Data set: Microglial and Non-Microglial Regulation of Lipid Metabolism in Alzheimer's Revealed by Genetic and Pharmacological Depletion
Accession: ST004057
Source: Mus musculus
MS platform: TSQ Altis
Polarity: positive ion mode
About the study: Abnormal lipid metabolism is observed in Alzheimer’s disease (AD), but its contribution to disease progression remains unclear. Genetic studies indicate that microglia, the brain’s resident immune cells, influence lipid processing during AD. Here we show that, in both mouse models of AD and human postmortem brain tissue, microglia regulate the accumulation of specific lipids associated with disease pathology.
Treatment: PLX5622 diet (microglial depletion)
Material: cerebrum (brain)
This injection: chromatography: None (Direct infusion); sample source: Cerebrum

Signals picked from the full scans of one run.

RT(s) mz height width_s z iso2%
4 500.5 1.8e5 5 - -
4 743.3 5.9e4 13 - -
4 777.0 4.3e4 9 - -
4 485.4 2.4e5 8 - -
5 574.6 2.0e5 13 - -
5 528.6 1.9e5 4 - -
5 547.6 1.2e5 7 - -
5 492.0 1.2e5 10 - -
5 566.5 8.6e4 6 - -
5 848.0 3.0e4 4 1 -
5 799.7 2.5e4 4 - -
6 574.1 1.7e5 6 - -
6 685.5 4.9e4 6 - -
6 781.6 4.2e4 8 - -
6 752.9 4.0e4 5 - -
6 793.5 2.6e4 5 - -
6 820.4 2.4e4 5 - -
7 486.8 1.3e5 5 - -
7 609.9 6.4e4 4 - -
7 596.9 5.4e4 6 - -
7 800.9 3.4e4 5 - -
7 635.3 1.4e5 8 - -
7 718.9 3.2e4 6 - -
8 678.8 6.5e4 6 - -
8 650.7 6.4e4 7 - -
8 714.7 6.0e4 7 - -
8 667.0 5.9e4 4 - -
8 593.8 5.7e4 10 - -
8 630.9 5.6e4 8 - -
8 801.7 3.0e4 4 - -
9 505.3 3.6e5 7 - -
9 567.8 1.3e5 9 - -
9 701.4 5.1e4 5 - -
9 663.9 4.7e4 9 - -
9 828.6 3.3e4 11 - -
10 583.1 1.3e5 5 - -
10 587.6 4.6e4 7 - -
10 522.7 4.1e4 5 - -
10 706.5 1.2e5 10 - -
10 622.7 7.8e4 5 - -
